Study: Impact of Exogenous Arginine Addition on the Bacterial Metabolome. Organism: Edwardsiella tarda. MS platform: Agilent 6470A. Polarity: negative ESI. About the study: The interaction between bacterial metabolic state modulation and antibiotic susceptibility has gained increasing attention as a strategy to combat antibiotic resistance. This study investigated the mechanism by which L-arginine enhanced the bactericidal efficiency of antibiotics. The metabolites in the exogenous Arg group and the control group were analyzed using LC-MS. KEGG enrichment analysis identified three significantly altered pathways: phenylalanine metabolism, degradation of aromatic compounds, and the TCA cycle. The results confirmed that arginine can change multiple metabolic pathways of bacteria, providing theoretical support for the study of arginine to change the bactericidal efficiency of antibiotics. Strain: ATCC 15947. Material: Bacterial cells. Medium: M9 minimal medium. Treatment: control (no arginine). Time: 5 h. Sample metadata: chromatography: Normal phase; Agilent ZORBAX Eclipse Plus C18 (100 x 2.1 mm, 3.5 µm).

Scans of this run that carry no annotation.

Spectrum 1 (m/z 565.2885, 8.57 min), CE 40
# peak_mz|rel_int
78.9578|56
96.9682|7
152.9948|100
153.9985|7
154.9989|8
218.2358|13
227.2012|18
253.2168|46
254.2200|16
255.2230|13
503.2886|15
521.2687|9
534.2481|8
548.2856|7

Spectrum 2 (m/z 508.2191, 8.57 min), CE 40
# peak_mz|rel_int
78.9578|48
96.9684|6
152.9948|100
171.0061|3
196.0374|4
218.2048|6
218.2417|5
227.2017|18
253.2169|78
254.2207|12
311.1763|3
407.2195|19
450.2622|24
508.2121|11

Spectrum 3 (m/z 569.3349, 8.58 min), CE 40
# peak_mz|rel_int
78.9578|24
96.9685|5
152.9948|55
153.9985|4
171.0049|3
217.8881|2
217.9284|3
227.2010|13
228.2049|8
253.2171|100
254.2205|3
407.2218|3
425.2522|3
537.2651|13

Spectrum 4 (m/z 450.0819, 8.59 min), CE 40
# peak_mz|rel_int
78.9578|4
214.0481|2
253.2172|100

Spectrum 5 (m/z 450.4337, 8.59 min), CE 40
# peak_mz|rel_int
78.9578|4
214.0480|2
253.2173|100
254.2204|5

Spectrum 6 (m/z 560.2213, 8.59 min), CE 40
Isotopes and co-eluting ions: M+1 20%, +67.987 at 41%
# peak_mz|rel_int
78.9578|48
96.9684|5
152.9946|69
196.0369|12
217.9078|3
217.9462|11
227.1751|5
227.2009|100
228.2050|20
253.2173|6
332.0512|4
407.2166|4
424.2469|53
492.2303|18

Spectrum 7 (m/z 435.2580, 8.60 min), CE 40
# peak_mz|rel_int
59.0126|4
71.0124|3
78.9578|8
110.9842|5
167.0099|6
185.0211|3
218.7504|8
227.2010|23
241.2168|24
267.1978|6
267.2326|100
268.2377|5
269.2112|7
435.2525|24

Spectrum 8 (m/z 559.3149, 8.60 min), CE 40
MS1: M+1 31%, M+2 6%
# peak_mz|rel_int
78.9578|35
96.9682|3
151.0863|3
152.9947|40
153.9976|2
217.9285|3
217.9634|7
224.8642|2
224.8862|3
227.2010|100
253.2163|2
331.1061|4
424.2450|4
559.3165|48

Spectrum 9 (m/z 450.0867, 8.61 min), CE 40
# peak_mz|rel_int
78.9578|4
214.0477|2
217.9546|2
253.2173|100
254.2206|3

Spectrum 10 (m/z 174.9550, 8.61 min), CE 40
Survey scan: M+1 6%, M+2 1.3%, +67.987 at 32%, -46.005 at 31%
# peak_mz|rel_int
118.9650|37
146.9601|100
160.9757|6
174.9552|13

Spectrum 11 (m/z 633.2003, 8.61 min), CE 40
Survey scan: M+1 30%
# peak_mz|rel_int
78.9578|100
152.9029|6
152.9947|52
168.8984|6
194.9149|9
208.9305|12
227.2006|5
233.9621|18
250.9653|8
253.2170|12
307.9989|71
326.0079|12
351.9888|41
407.2195|9

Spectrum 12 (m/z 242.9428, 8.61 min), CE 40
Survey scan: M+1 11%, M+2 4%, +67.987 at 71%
# peak_mz|rel_int
118.9651|15
146.9601|72
160.9757|2
165.2117|2
174.9552|100
197.1904|5
217.9904|3
218.0158|18

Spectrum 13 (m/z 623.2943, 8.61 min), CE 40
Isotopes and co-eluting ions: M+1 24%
# peak_mz|rel_int
78.9578|49
96.9683|5
152.9948|100
171.0054|4
227.2004|3
246.1634|2
253.2166|23
254.2196|4
370.0278|3
407.2182|17
431.6925|2
450.2637|4
561.2971|11
579.3089|2

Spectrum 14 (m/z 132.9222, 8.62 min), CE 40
# peak_mz|rel_int
100.9324|6
115.9195|100
116.9194|8
117.9172|6
132.9222|10

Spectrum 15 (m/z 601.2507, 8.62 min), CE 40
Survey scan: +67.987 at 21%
# peak_mz|rel_int
66.0335|3
78.9578|77
96.9680|7
122.9839|3
152.9947|100
179.0100|6
215.0658|7
222.0532|3
227.2010|10
248.0676|4
253.2170|12
276.0625|6
373.0410|3
601.2495|82

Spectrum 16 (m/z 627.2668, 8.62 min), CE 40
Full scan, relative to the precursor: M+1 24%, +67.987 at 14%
# peak_mz|rel_int
78.9578|59
96.9681|6
104.9275|2
150.9786|3
152.9947|100
179.0098|3
217.8891|30
227.2011|13
248.0685|3
253.2164|6
301.0580|3
391.1118|2
429.2116|2
627.2670|58

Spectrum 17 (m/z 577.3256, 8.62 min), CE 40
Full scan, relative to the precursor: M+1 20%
# peak_mz|rel_int
78.9578|58
85.0279|2
96.9681|4
152.9948|82
153.9981|5
227.2014|13
228.2045|9
253.1862|3
253.2171|100
253.2485|3
254.2201|5
291.0751|3
304.9127|3
323.1015|4

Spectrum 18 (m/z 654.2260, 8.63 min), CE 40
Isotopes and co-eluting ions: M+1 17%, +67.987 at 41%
# peak_mz|rel_int
78.9577|27
112.9840|13
152.9946|16
196.0368|5
218.1522|23
218.1793|17
227.2004|4
240.8689|4
253.2169|100
253.2449|7
254.2205|4
450.1990|7
450.2626|62
518.2482|22

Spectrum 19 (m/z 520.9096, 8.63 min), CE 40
# peak_mz|rel_int
78.9578|18
96.9683|3
112.9844|4
152.9948|33
218.1340|3
227.2014|100
228.2047|10
253.2175|4
292.0591|24

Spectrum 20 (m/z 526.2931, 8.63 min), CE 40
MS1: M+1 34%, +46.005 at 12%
# peak_mz|rel_int
73.0955|2
78.9579|25
96.9684|4
152.9949|27
174.1972|3
218.1937|21
227.2011|10
249.0621|2
253.2170|100
254.2217|4
272.0693|2
294.0138|3
407.2206|5
526.2946|34

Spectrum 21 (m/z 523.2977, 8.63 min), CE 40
# peak_mz|rel_int
78.9579|74
96.9684|8
99.9246|5
152.9949|87
153.9989|6
154.9987|8
196.8949|8
227.2010|100
228.2053|13
253.2166|21
254.2205|6
424.2466|15
456.2440|7
492.2737|5

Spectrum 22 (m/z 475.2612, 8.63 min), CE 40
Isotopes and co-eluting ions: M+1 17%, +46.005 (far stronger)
# peak_mz|rel_int
78.9579|100
100.9319|7
205.1595|23
239.2008|14
269.0952|34
318.0912|7
319.8284|7
321.1463|6
407.2217|9
475.2636|86

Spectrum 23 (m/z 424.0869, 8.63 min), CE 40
# peak_mz|rel_int
78.9578|10
140.0108|4
196.0374|7
227.2015|100

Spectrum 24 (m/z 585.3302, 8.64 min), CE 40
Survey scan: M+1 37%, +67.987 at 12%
# peak_mz|rel_int
78.9577|19
96.9684|3
152.9947|30
220.1789|6
227.2018|4
228.2047|3
253.1861|3
253.2170|100
254.2211|4
450.2628|12
518.2498|4
535.2513|3
553.2608|3
585.3316|26

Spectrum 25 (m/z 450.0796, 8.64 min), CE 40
# peak_mz|rel_int
78.9578|11
140.0108|4
196.0372|6
218.1612|2
253.2173|100

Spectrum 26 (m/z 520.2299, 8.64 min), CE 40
# peak_mz|rel_int
78.9578|14
96.9684|2
152.9947|30
227.2013|100
292.0590|27

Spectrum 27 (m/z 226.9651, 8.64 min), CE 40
# peak_mz|rel_int
81.9411|6
86.9925|12
92.9943|8
98.9175|6
102.9874|16
114.9874|14
130.9823|76
142.9911|16
158.9775|100
162.9973|17
170.9643|6
178.9937|6
221.8467|8
224.8766|11

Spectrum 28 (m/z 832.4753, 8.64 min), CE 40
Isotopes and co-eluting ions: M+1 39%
# peak_mz|rel_int
78.9578|47
96.9683|5
152.9948|100
170.9502|3
171.0065|4
241.0181|3
253.2169|33
381.2041|48
450.2623|31
694.6527|5

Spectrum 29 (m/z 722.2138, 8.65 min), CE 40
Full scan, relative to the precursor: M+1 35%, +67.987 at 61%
# peak_mz|rel_int
78.9576|18
112.9844|31
140.0103|8
152.9948|12
180.9701|6
196.0377|16
253.2171|100
321.2927|6
340.9909|6
385.9554|7
400.2820|7
450.2617|37
518.2477|32
571.6034|6

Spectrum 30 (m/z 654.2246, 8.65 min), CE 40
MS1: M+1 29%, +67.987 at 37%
# peak_mz|rel_int
62.9059|3
78.9577|18
112.9841|14
140.0111|3
152.9947|11
196.0370|10
217.8424|7
217.8687|23
253.2170|100
254.2205|3
450.2622|63
450.3293|4
451.2691|3
518.2496|26

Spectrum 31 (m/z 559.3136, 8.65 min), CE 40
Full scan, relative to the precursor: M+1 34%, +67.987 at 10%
# peak_mz|rel_int
78.9578|54
96.9679|3
152.9947|77
218.0045|35
218.2182|3
227.1754|4
227.2012|100
253.2166|11
290.8730|3
331.1068|4
424.2496|4
559.3170|61

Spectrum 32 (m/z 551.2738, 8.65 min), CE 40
# peak_mz|rel_int
78.9578|61
96.9680|6
152.9948|97
153.9983|5
218.8700|6
227.2012|100
228.2046|4
241.2175|8
253.2178|8
254.2200|7
292.0595|11
381.2047|6
382.2087|4
424.2485|3

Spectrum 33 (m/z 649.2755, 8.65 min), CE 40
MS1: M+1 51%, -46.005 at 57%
# peak_mz|rel_int
78.9578|100
96.9684|10
127.0831|4
152.9947|82
171.0053|46
227.2037|5
253.2153|5
267.2338|8
283.7639|4
388.2696|4
421.2361|9
441.7666|5
509.8847|4
649.2783|28

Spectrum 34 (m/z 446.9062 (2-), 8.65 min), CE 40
# peak_mz|rel_int
64.8434|7
146.7507|7
146.9599|43
152.6564|7
158.5739|7
174.9551|100
218.8890|42
218.9148|18
242.9425|33
310.9318|8
311.1695|41
499.1956|7
523.2449|8
719.8868|8

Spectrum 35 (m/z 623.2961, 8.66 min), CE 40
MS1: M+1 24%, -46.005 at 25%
# peak_mz|rel_int
78.9578|47
96.9686|6
152.9948|100
153.9982|3
171.0063|3
218.2492|18
253.2168|20
254.2217|7
407.2191|23
408.2256|3
450.2645|4
547.2914|7
561.2980|11
579.3092|2

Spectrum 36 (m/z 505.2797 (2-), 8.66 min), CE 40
# peak_mz|rel_int
78.9578|38
152.9949|81
158.5116|6
204.7581|6
218.8624|8
218.8877|48
227.2028|11
241.2179|10
253.2171|100
267.2328|96
340.9866|7
505.2805|86
743.3365|9
757.3387|8

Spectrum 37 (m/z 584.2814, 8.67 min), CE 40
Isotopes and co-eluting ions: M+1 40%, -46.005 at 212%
# peak_mz|rel_int
78.9578|47
96.9680|5
110.9745|21
152.9947|100
171.0049|4
227.2012|24
228.2041|2
253.2172|27
381.2065|6
424.2468|3
512.6853|2
534.2470|15
552.2552|27
566.2733|2

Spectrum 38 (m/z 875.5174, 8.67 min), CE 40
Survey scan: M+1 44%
# peak_mz|rel_int
78.9579|24
152.9952|9
196.0368|15
218.8653|15
218.8925|26
227.2012|83
253.2164|100
365.0264|5
367.0670|6
420.4885|5
424.2466|58
450.2622|78
585.2042|5
618.7492|6

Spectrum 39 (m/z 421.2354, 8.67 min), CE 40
# peak_mz|rel_int
78.9577|18
80.9639|100
96.9587|4
96.9683|5
110.9839|4
152.9946|18
167.0096|4
190.1180|3
218.0358|27
218.0617|9
225.1870|5
253.2169|93
353.2012|10
400.9869|3

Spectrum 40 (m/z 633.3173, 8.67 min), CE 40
# peak_mz|rel_int
78.9578|100
152.9947|73
194.9147|11
208.9305|10
227.2019|9
233.9619|16
249.9577|6
253.2168|20
290.9951|6
307.9989|63
326.0078|11
351.9874|34
407.2210|17
633.3221|9

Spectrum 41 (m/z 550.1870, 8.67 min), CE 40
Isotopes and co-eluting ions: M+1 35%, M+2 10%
# peak_mz|rel_int
78.9578|84
96.9682|6
99.9246|8
115.9195|8
141.9590|7
152.9948|100
178.8834|9
179.8911|11
196.8942|22
227.2012|14
253.2170|23
381.2049|9
407.2199|6
514.1651|7

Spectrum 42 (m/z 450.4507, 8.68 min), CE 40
# peak_mz|rel_int
78.9578|16
140.0107|5
196.0372|9
214.0479|2
253.2174|100
254.2202|9

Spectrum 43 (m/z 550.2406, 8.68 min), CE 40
# peak_mz|rel_int
78.9578|93
96.9684|6
99.9245|9
115.9193|8
141.9589|8
152.9948|100
178.8832|12
179.8911|13
180.8994|7
196.8941|20
227.2010|15
253.2170|25
381.2049|7
514.1664|9

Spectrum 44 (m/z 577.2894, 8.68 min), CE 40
# peak_mz|rel_int
78.9578|43
96.9681|6
152.9948|100
153.9979|4
227.2008|3
253.2170|47
254.2201|5
407.2206|4
450.2621|3

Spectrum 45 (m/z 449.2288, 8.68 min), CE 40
# peak_mz|rel_int
78.9580|16
140.0107|5
196.0374|10
214.0478|2
253.2177|100

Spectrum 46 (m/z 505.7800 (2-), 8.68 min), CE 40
# peak_mz|rel_int
78.9577|33
152.9946|81
219.2770|34
227.2008|15
241.2171|18
253.2168|100
254.2207|15
267.2326|90
268.2361|9
438.2620|7
485.6861|6
505.7844|26
743.3359|12
757.3482|8

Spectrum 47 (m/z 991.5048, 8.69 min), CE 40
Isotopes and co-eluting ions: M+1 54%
# peak_mz|rel_int
78.9577|16
140.0108|6
152.9944|3
196.0372|10
214.0481|2
218.8447|8
218.8699|2
253.2169|100
254.2206|4
450.2620|61
451.2661|4
518.2479|8
923.5218|7

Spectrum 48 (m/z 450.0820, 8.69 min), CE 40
# peak_mz|rel_int
78.9578|13
140.0106|4
196.0372|10
214.0481|2
253.2172|100

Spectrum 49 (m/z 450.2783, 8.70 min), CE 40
# peak_mz|rel_int
78.9578|13
140.0106|4
196.0373|9
214.0478|2
253.2174|100
254.2206|4

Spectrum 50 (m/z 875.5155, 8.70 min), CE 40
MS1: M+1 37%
# peak_mz|rel_int
78.9578|32
88.0441|4
140.0108|8
152.9943|8
196.0373|18
214.0490|5
217.7710|59
227.2010|100
253.2171|100
291.1714|4
424.2467|77
428.1907|5
450.2620|96

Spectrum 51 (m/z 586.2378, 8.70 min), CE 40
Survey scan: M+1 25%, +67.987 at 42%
# peak_mz|rel_int
78.9578|28
112.9844|4
140.0104|5
152.9946|24
196.0375|13
217.9645|19
227.2001|2
253.1863|3
253.2170|100
254.2177|8
450.2623|62
451.2674|4
518.2481|16

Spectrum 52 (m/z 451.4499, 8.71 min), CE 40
# peak_mz|rel_int
78.9578|20
140.0107|6
196.0373|9
197.0405|3
214.0472|2
253.2171|36
254.2206|100
255.2229|3

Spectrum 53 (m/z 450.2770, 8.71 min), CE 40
# peak_mz|rel_int
78.9578|16
140.0107|5
196.0372|9
253.2173|100
254.2209|2

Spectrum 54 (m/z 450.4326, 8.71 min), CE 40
# peak_mz|rel_int
78.9578|14
140.0106|5
196.0372|9
214.0478|2
217.9296|2
253.2173|100
254.2202|8

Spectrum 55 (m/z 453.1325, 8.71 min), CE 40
# peak_mz|rel_int
78.9578|38
80.9620|9
112.9842|6
140.0104|7
152.9948|11
196.0373|8
197.0406|5
198.0418|8
227.2010|14
228.2043|24
253.2170|49
254.2204|100
255.2233|85
256.2260|52

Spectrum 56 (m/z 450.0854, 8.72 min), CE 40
# peak_mz|rel_int
78.9578|38
140.0106|9
152.9945|3
196.0373|13
197.0401|2
214.0478|3
217.7728|3
253.2173|100
254.2205|73

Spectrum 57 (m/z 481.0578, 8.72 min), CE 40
# peak_mz|rel_int
78.9577|6
152.9947|13
227.0316|3
253.2173|100
254.2203|3

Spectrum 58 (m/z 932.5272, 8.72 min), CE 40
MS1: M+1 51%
# peak_mz|rel_int
78.9579|6
152.9947|11
253.2170|100
254.2198|4
481.2567|79
482.2583|4

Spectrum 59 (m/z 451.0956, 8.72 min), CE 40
# peak_mz|rel_int
50.0290|3
78.9578|11
140.0107|4
196.0372|11
214.0481|2
253.2173|100
254.2205|54

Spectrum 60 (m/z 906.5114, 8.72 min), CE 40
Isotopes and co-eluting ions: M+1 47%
# peak_mz|rel_int
78.9578|17
152.9949|28
227.2012|100
228.2025|3
253.2169|4
421.3203|2
455.2408|93
456.2482|3
573.0265|2
694.5815|2
